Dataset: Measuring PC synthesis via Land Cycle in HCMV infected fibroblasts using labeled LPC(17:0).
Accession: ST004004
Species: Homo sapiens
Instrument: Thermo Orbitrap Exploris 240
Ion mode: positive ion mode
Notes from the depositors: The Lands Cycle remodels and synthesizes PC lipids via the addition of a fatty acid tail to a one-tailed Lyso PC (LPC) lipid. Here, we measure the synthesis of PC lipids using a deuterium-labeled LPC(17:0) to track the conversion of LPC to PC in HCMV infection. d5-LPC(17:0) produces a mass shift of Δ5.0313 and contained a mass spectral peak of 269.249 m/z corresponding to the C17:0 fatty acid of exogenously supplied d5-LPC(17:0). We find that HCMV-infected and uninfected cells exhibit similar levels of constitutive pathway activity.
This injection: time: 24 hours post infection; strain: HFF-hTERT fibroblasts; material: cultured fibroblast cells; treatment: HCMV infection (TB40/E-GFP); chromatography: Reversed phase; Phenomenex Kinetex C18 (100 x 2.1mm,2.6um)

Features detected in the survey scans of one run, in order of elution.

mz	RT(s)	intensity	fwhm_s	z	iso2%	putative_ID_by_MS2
622.6131	530	1.4e6	5	1	9	Cer 40:1;O2, C40H79NO3 [M+H]+
644.5948	530	1.0e6	4	1	9
642.5663	531	1.5e7	5	1	9
726.6600	531	9.3e6	5	1	13
815.6992	531	4.2e6	11	1	15	C47H96N2O6P+
647.5216	531	4.1e6	5	1	9
453.3938	531	2.7e6	5	1	4
425.3625	531	2.0e6	7	-	-	C26H49O4+
712.6444	531	1.8e6	6	1	10
832.2395	531	1.8e6	4	1	48
684.6131	531	1.2e6	6	1	10
837.6809	531	7.0e5	11	1	18
481.4250	532	1.9e6	5	1	6	C30H57O4+
619.6027	532	8.0e5	4	1	-
624.5581	532	7.0e5	4	1	-
630.6178	533	1.2e7	4	1	10	C42H80NO2+
614.5714	533	9.5e6	4	1	9
648.6285	533	8.8e6	4	1	10	Cer 42:2;O2, C42H81NO3 [M+H]+
670.6104	533	4.4e6	5	1	10
327.2892	533	2.6e6	4	1	-	C20H39O3+
749.7484	533	1.9e6	5	1	15
674.6240	533	6.3e5	4	1	-
775.7443	533	6.2e5	4	1	-
619.5267	534	9.0e6	5	1	9
698.6650	534	5.0e6	5	1	12
684.6493	534	8.0e5	5	1	15
635.5007	534	7.1e5	6	1	14
656.6184	534	5.8e5	5	1	-
579.5344	534	1.0e7	6	1	9
624.6288	539	1.1e6	4	1	8	Cer 40:0;O2, C40H81NO3 [M+H]+
670.5978	540	4.5e6	7	1	10
675.5529	540	1.1e6	6	1	10
754.6912	541	2.2e6	7	1	13	C46H92NO6+
650.6443	543	1.8e6	5	1	10
772.2729	543	6.5e5	4	1	38
618.6181	544	1.3e6	4	1	10	C41H80NO2+
636.6287	544	9.4e5	4	1	-
658.6107	544	5.9e5	4	1	-
591.5322	546	1.1e6	3	1	-
644.6338	546	1.1e6	4	1	12	C43H82NO2+
551.5398	546	9.3e5	3	1	7
662.6444	546	8.4e5	4	1	14
569.5503	546	6.3e5	3	1	-
628.5873	547	1.2e6	4	1	7
633.5426	547	1.2e6	4	1	9
712.6810	547	6.5e5	4	1	10
593.5502	548	7.0e5	5	1	9
906.2580	552	9.6e5	4	1	60
638.6444	553	1.1e6	5	1	9
664.6600	556	9.4e5	4	1	12
632.6336	557	6.3e6	4	1	11	C42H82NO2+
650.6443	557	4.7e6	4	1	10	Cer 42:1;O2, C42H83NO3 [M+H]+
672.6262	557	3.1e6	4	1	12
751.7643	557	1.2e6	4	1	13
740.6757	560	1.1e6	6	1	11
481.4251	560	1.0e6	6	1	-	C30H57O4+
670.5977	561	9.3e6	6	1	10
754.6910	561	5.6e6	6	1	12	C46H92NO6+
675.5528	561	2.6e6	5	1	10
712.6445	561	7.3e5	6	1	15
642.6027	562	7.8e6	4	1	9
341.3049	562	1.8e6	4	1	-
509.4563	562	9.6e5	5	1	-	C32H61O4+
663.5321	562	9.5e5	4	1	11
607.5656	563	2.0e7	4	1	9	C39H75O4+
647.5580	563	1.2e7	4	1	10
726.6963	563	8.6e6	4	1	13
712.6807	563	1.3e6	4	1	12
684.6494	563	1.1e6	4	1	12
1272.1276	563	1.0e6	3	1	38
652.6599	567	1.3e6	4	1	11	Cer 42:0;O2, C42H85NO3 [M+H]+
980.2770	571	7.9e5	4	1	70
698.6288	575	2.8e6	7	1	12	C42H84NO6+
782.7224	575	1.5e6	5	1	14	C48H96NO6+
703.5842	575	7.6e5	5	1	12
647.4584	577	3.5e6	5	1	10
666.6757	580	6.3e5	4	1	12
698.6287	590	5.4e6	5	1	11	C42H80O6 [M+NH4]+
782.7224	590	2.9e6	5	1	15
703.5841	590	1.6e6	5	1	9
1055.2961	590	7.7e5	4	1	53
1054.2958	590	6.9e5	4	-	-
768.7067	590	6.0e5	6	1	13
647.4583	594	6.5e6	5	1	10
726.6602	606	1.6e6	6	-	-	C44H88NO6+
810.7537	607	8.6e5	5	1	14
1128.3148	608	8.2e5	4	1	92
726.6601	618	2.7e6	5	1	13	C44H88NO6+
810.7536	618	1.6e6	5	1	14
731.6154	618	7.0e5	5	1	13
1202.3337	626	5.9e5	4	1	104
838.7846	645	7.3e5	5	1	16
754.6912	646	1.2e6	6	1	14	C46H92NO6+
894.7531	671	2.4e6	6	1	21
978.8472	671	1.5e6	5	1	24
899.7084	671	6.2e5	6	1	21
880.7164	674	1.6e6	4	1	20
964.8106	675	9.0e5	4	1	28
870.7531	684	1.3e6	8	1	20	TG 52:5, C55H96O6 [M+NH4]+
954.8473	684	7.0e5	8	1	25
896.7687	688	9.1e6	6	1	22	TG 54:6, C57H98O6 [M+NH4]+
980.8628	688	4.8e6	6	1	26
901.7240	688	2.4e6	6	1	20
966.8473	688	9.2e5	6	1	26
820.7379	688	6.7e5	9	1	17	TG 48:2, C51H94O6 [M+NH4]+
938.8154	689	5.9e5	7	1	26
846.7532	693	7.0e5	10	1	15	TG 50:3, C53H96O6 [M+NH4]+
872.7687	701	7.0e6	7	1	17
956.8628	701	3.7e6	8	1	24
877.7240	701	1.8e6	7	1	18
796.7378	701	1.2e6	5	1	15	TG 46:0, C49H94O6 [M+NH4]+
942.8474	701	7.5e5	8	1	20
880.8313	701	7.4e5	5	1	19
834.7533	702	6.6e5	9	1	18	TG 49:2, C52H96O6 [M+NH4]+
619.5419	703	6.8e5	5	1	-
714.6176	704	8.7e6	4	1	14
798.7112	704	6.4e6	4	1	18
719.5729	704	5.0e6	4	1	16
369.3515	704	3.1e6	11	1	4
735.5469	704	1.1e6	5	1	11
784.6954	704	1.1e6	4	1	20
756.6643	704	9.0e5	4	1	16
898.7843	707	1.1e7	7	1	20	TG 54:5, C57H100O6 [M+NH4]+
982.8784	707	6.0e6	7	1	25
822.7534	707	3.3e6	6	1	15	TG 48:1, C51H96O6 [M+NH4]+
903.7396	707	2.6e6	7	1	19	C57H100O6 [M+Na]+
906.8467	707	1.9e6	6	1	21
968.8627	707	1.3e6	7	1	22	C62H114NO6+
940.8314	707	7.5e5	7	1	-
827.7087	707	6.8e5	6	1	14
724.6959	708	1.1e6	5	1	15
645.5576	709	2.3e6	5	1	10
640.6023	709	9.4e5	5	1	12
690.6177	710	1.2e6	4	1	15	CE 20:4, C47H76O2 [M+NH4]+
774.7113	710	1.2e6	4	1	21
695.5730	710	9.7e5	4	1	14
922.7841	713	1.1e6	6	1	-
848.7688	714	5.3e6	7	1	17
932.8624	714	3.3e6	7	1	21	C59H114NO6+
853.7241	714	1.3e6	7	1	19	C53H98NaO6+
918.8470	714	7.1e5	7	1	-
810.7534	715	2.1e6	5	1	20
894.8469	715	1.4e6	4	1	19
716.6333	715	3.7e6	5	1	15	CE 22:5, C49H78O2 [M+NH4]+
800.7269	715	2.2e6	5	1	21
721.5886	715	2.2e6	5	1	14
671.5733	717	2.0e6	5	1	11
666.6180	717	1.9e6	5	1	14	CE 18:2, C45H76O2 [M+NH4]+
750.7113	717	1.4e6	6	1	17
948.8003	719	8.3e5	6	1	-	TG 58:8, C61H102O6 [M+NH4]+
874.7844	720	1.0e7	7	1	18
958.8785	720	5.7e6	6	1	24
836.7688	720	4.1e6	7	1	17	TG 49:1, C52H98O6 [M+NH4]+
920.8625	720	2.8e6	7	1	20
879.7397	720	2.4e6	7	1	19
944.8629	720	1.3e6	7	1	23
916.8316	720	7.4e5	5	1	-
841.7241	720	9.2e5	7	1	17
924.7997	721	9.1e5	7	1	22	TG 56:6, C59H102O6 [M+NH4]+
910.7842	721	8.9e5	5	1	25	TG 55:6, C58H100O6 [M+NH4]+
659.5733	724	9.3e5	5	1	12
716.6333	724	6.5e5	5	1	-
900.8000	724	1.1e7	7	1	21
984.8941	724	6.3e6	7	1	25
905.7553	724	2.6e6	7	1	22
942.8475	724	8.5e5	7	1	-
936.7997	726	8.1e5	6	1	-	TG 57:7, C60H102O6 [M+NH4]+
886.7843	726	5.9e5	6	1	-	TG 53:4, C56H100O6 [M+NH4]+
824.7691	727	6.8e6	4	1	17
908.8625	727	4.3e6	4	1	22
862.7844	727	3.6e6	7	1	19	TG 51:2, C54H100O6 [M+NH4]+
946.8785	727	2.4e6	7	1	24
829.7245	727	1.4e6	5	1	19
970.8784	727	1.4e6	8	1	-	C62H116NO6+
894.8473	727	8.8e5	4	1	17
867.7397	727	8.7e5	7	1	25
867.8167	727	6.4e5	7	1	11
912.7997	729	1.2e6	7	1	19	TG 55:5, C58H102O6 [M+NH4]+
776.7270	731	1.6e6	6	1	19
697.5887	731	1.3e6	6	1	11
692.6334	732	1.7e6	5	1	13
855.8155	732	6.8e5	7	1	18
850.7844	733	1.5e7	6	1	17
934.8781	733	7.8e6	6	1	23
855.7398	733	3.0e6	6	1	19
888.7999	733	1.4e6	9	1	26
892.8312	733	9.9e5	7	1	21
647.5733	733	3.5e6	5	1	12
920.8626	733	1.7e6	6	1	-	C58H114NO6+
726.7116	733	1.6e6	4	1	14
938.8153	733	9.3e5	7	1	27	C60H108NO6+
1008.8939	733	8.8e5	5	1	-
1272.1583	733	8.5e5	4	1	55
642.6179	733	5.9e5	5	1	16
924.7998	734	1.8e6	5	1	-	TG 56:6, C59H102O6 [M+NH4]+
718.6490	734	1.1e6	5	1	14	CE 22:4, C49H80O2 [M+NH4]+
802.7426	734	6.7e5	4	1	17
960.8940	737	1.0e7	6	1	25
881.7552	737	3.6e6	7	1	17
946.8785	737	2.5e6	7	1	-
918.8468	737	1.2e6	7	1	-
876.7999	738	1.9e7	7	1	19	TG 52:2, C55H102O6 [M+NH4]+
897.7292	738	6.0e5	7	1	-
369.3515	738	1.4e7	5	1	4
668.6335	738	1.0e7	5	1	14	CE 18:1, C45H78O2 [M+NH4]+
673.5885	738	9.8e6	6	1	12
738.7115	738	9.3e5	5	1	-
689.5625	738	7.8e5	6	1	-
950.8156	738	7.3e5	6	1	26
752.7269	739	5.5e6	6	1	18
1319.2342	739	3.1e6	4	1	54
1324.1896	739	3.1e6	4	1	48
843.8155	739	8.9e5	4	1	15
710.6802	739	7.7e5	5	1	15
838.7843	740	1.6e7	4	1	17	TG 49:0, C52H100O6 [M+NH4]+
922.8780	740	6.6e6	5	1	24
843.7396	740	2.3e6	4	1	18
908.8625	740	1.4e6	5	1	20
881.8322	740	1.0e6	7	1	-
880.8310	740	7.7e5	5	-	-
902.8156	743	1.3e7	7	1	22	TG 54:3, C57H104O6 [M+NH4]+
986.9097	743	6.6e6	7	1	24
907.7709	743	2.9e6	7	1	23
926.8153	743	2.2e6	7	1	23	TG 56:5, C59H104O6 [M+NH4]+
972.8939	743	1.4e6	7	1	-
1010.9097	743	1.0e6	6	1	-
944.8630	743	8.0e5	9	1	-
923.7448	743	6.1e5	7	1	19
869.8312	745	1.6e6	6	1	17
864.8000	746	1.9e7	6	1	18	TG 51:1, C54H102O6 [M+NH4]+
948.8941	746	9.6e6	5	1	24
869.7553	746	3.9e6	6	1	19
934.8781	746	2.2e6	6	1	-
906.8467	746	1.3e6	5	1	-
953.9253	746	8.1e5	7	1	21
885.7291	746	7.1e5	6	1	16
694.6490	747	1.9e6	5	1	15
778.7425	747	1.6e6	5	1	17
699.6043	747	1.6e6	6	1	11
952.8314	747	8.7e5	7	1	18
938.8154	747	6.9e5	5	1	-	C60H108NO6+
661.5889	748	2.1e6	4	1	13
740.7273	748	9.0e5	4	1	19
974.9097	750	4.6e6	6	1	23
932.8625	750	7.4e5	6	1	-
890.8156	751	8.1e6	7	1	21	TG 53:2, C56H104O6 [M+NH4]+
895.7710	751	1.8e6	6	1	-
998.9096	751	7.1e5	7	1	27
914.8154	752	1.3e6	9	1	-
857.8312	752	1.9e6	5	1	18
941.9254	752	9.7e5	5	1	27
852.8000	753	3.1e7	5	1	19
936.8936	753	1.6e7	5	1	23
857.7553	753	6.1e6	5	1	20
922.8782	753	3.0e6	5	1	26
894.8468	753	2.0e6	5	1	-
873.7292	753	1.2e6	5	1	15
908.8633	753	7.0e5	5	1	26
928.8311	754	1.5e6	13	1	20	TG 56:4, C59H106O6 [M+NH4]+
940.8314	754	1.1e6	7	1	-
1012.9254	754	7.0e5	12	1	-
720.6646	756	1.7e6	5	1	18
804.7582	756	1.2e6	5	1	21
725.6200	756	1.1e6	5	1	15
967.9410	756	1.4e6	5	1	18
962.9097	757	1.2e7	6	1	25
883.8467	757	2.2e6	5	1	18
878.8157	758	2.3e7	6	1	21	TG 52:1, C55H104O6 [M+NH4]+
883.7709	758	5.1e6	6	1	20
948.8941	758	2.8e6	6	1	-
920.8624	758	1.7e6	6	1	-
899.7449	758	1.2e6	5	1	15
988.9254	762	3.5e6	7	1	25
916.8311	762	1.2e6	11	1	-	TG 55:3, C58H106O6 [M+NH4]+
954.8472	762	7.4e5	11	1	-	TG 58:5, C61H108O6 [M+NH4]+
1000.9253	762	6.3e5	16	1	-
904.8313	763	6.8e6	7	1	21	TG 54:2, C57H106O6 [M+NH4]+
675.6044	763	1.7e6	5	1	12
909.7867	763	1.5e6	7	1	25
974.9097	764	7.6e5	8	-	-
871.8468	765	1.9e6	5	1	17
955.9410	765	9.8e5	5	1	25
866.8157	765	2.9e7	5	1	20
950.9097	765	1.7e7	5	1	24
871.7710	765	5.4e6	5	1	21
936.8938	765	4.0e6	5	1	20
908.8624	765	2.2e6	5	1	25
887.7449	765	1.0e6	5	1	16
922.8785	765	7.3e5	5	1	18
369.3515	766	1.5e6	8	-	-
701.6199	767	1.8e6	5	1	12
930.8469	767	1.5e6	13	1	18
696.6646	767	1.4e6	5	1	12
780.7582	767	1.2e6	5	1	19
942.8471	767	9.5e5	7	1	25	TG 57:4, C60H108O6 [M+NH4]+
1014.9412	767	9.2e5	12	1	25
892.8313	770	6.7e6	6	1	20	TG 53:1, C56H106O6 [M+NH4]+
976.9254	770	4.0e6	6	1	28
897.7869	770	1.7e6	6	1	-
934.8782	770	7.0e5	6	1	-
918.8469	774	1.2e6	7	1	25
1002.9411	774	7.0e5	7	1	29
880.8314	777	8.4e6	4	1	23
964.9255	777	5.9e6	4	1	27
885.7867	777	1.9e6	4	1	19
950.9099	777	1.4e6	4	1	23
922.8781	777	7.8e5	4	1	26
956.8630	778	7.8e5	10	1	-	C61H114NO6+
850.8209	781	6.4e5	6	1	21
906.8470	782	3.1e6	5	1	21	TG 54:1, C57H108O6 [M+NH4]+
990.9412	782	2.3e6	5	1	27
911.8024	782	7.3e5	5	1	21
748.6958	783	1.1e6	5	1	13
832.7896	783	7.4e5	5	1	22
753.6512	783	6.3e5	5	1	15
932.8625	786	1.1e6	7	1	21	TG 56:2, C59H110O6 [M+NH4]+
1016.9568	786	6.5e5	7	1	27
922.9146	788	1.1e6	5	1	23
838.8211	788	1.0e6	5	1	19
843.7763	788	6.6e5	4	1	13
894.8471	789	1.6e6	5	1	19	TG 53:0, C56H108O6 [M+NH4]+
978.9412	789	1.2e6	4	1	25
920.8626	793	6.2e5	6	1	22	TG 55:1, C58H110O6 [M+NH4]+
729.6515	794	6.9e5	4	1	15
808.7898	794	5.9e5	4	1	23
958.8788	794	5.8e5	12	1	-	C61H116NO6+
936.9301	800	7.2e5	5	1	24
908.8627	801	1.3e6	6	1	25
992.9568	801	8.8e5	6	1	28
776.7271	809	6.0e5	5	1	18
960.8945	810	6.6e5	10	1	-	C61H118NO6+
752.7272	821	1.4e6	5	1	13
369.3515	821	9.5e5	5	1	4
757.6824	821	1.4e6	5	1	17
836.8206	821	1.2e6	5	1	26
785.7137	846	6.6e5	4	1	16
780.7584	847	6.7e5	6	1	18
209.1172	857	6.0e5	251	-	-	C12H17O3+
209.1172	884	6.2e5	11	-	-	C12H17O3+
209.1172	912	6.3e5	43	-	-	C12H17O3+
381.1672	1046	6.5e5	504	1	-
399.1778	1060	2.4e6	475	-	-
441.2247	1060	1.6e6	508	-	-
489.2246	1061	8.7e5	475	1	-
209.1172	1062	7.9e5	139	-	-	C12H17O3+
400.1811	1064	5.8e5	458	-	-
209.1172	1076	8.3e5	142	-	-	C12H17O3+
493.4080	1087	8.2e5	549	-	-
209.1172	1248	9.3e5	53	-	-
209.1172	1268	7.0e5	27	-	-
586.5040	1307	4.4e6	3	1	6
558.4727	1307	4.3e6	3	1	6
642.5664	1307	4.2e6	3	1	9
614.5351	1307	4.1e6	3	1	7	C36H68O6 [M+NH4]+
358.2013	1307	3.6e6	3	1	-
492.4046	1307	2.8e6	601	-	-
376.2119	1307	2.8e6	3	1	-
530.4415	1307	2.7e6	3	1	6
394.2224	1307	2.7e6	380	1	-
209.1172	1307	2.5e6	3	1	-
436.2694	1307	2.4e6	3	1	-
418.2589	1307	2.1e6	3	1	-
478.3163	1307	1.8e6	3	1	-
484.2692	1307	1.6e6	3	1	-
285.2980	1307	1.6e6	426	-	-
257.2668	1307	1.6e6	656	1	-
671.6012	1307	1.4e6	8	1	-
338.3417	1307	1.1e6	3	1	-
466.2588	1307	1.0e6	3	1	-
628.5508	1307	1.0e6	3	1	7
404.2068	1307	9.9e5	3	1	-
760.5846	1307	8.8e5	3	-	-	PC 34:1, C42H82NO8P [M+H]+
398.3628	1307	8.4e5	3	1	-
656.5822	1307	8.3e5	3	1	10
600.5197	1307	8.3e5	3	1	7
423.2142	1307	8.2e5	494	1	-
774.6002	1307	8.1e5	3	-	-
764.5734	1307	7.9e5	3	1	15
478.3890	1307	7.9e5	394	1	-
502.3527	1307	7.6e5	3	1	-
483.2716	1307	6.6e5	459	-	-
526.3163	1307	6.4e5	3	1	-
902.8166	1307	6.0e5	3	-	-
251.1641	1307	5.9e5	3	-	-
528.4107	1307	5.9e5	3	1	-
484.3844	1307	5.9e5	3	1	-
413.2662	1309	9.4e5	586	-	-
513.8428	1350	4.9e6	3	-	-
358.2012	1595	6.3e5	86	1	-
256.2633	1622	1.4e7	21	1	-
284.2946	1635	1.6e7	15	1	-
492.4046	1646	5.5e6	14	1	6
478.3890	1646	1.1e6	13	1	-
391.2843	1647	8.3e6	13	1	-
450.3577	1647	6.6e5	12	1	4
413.2662	1650	4.1e6	14	1	-
338.3417	1655	3.3e6	9	1	3	C22H44NO+
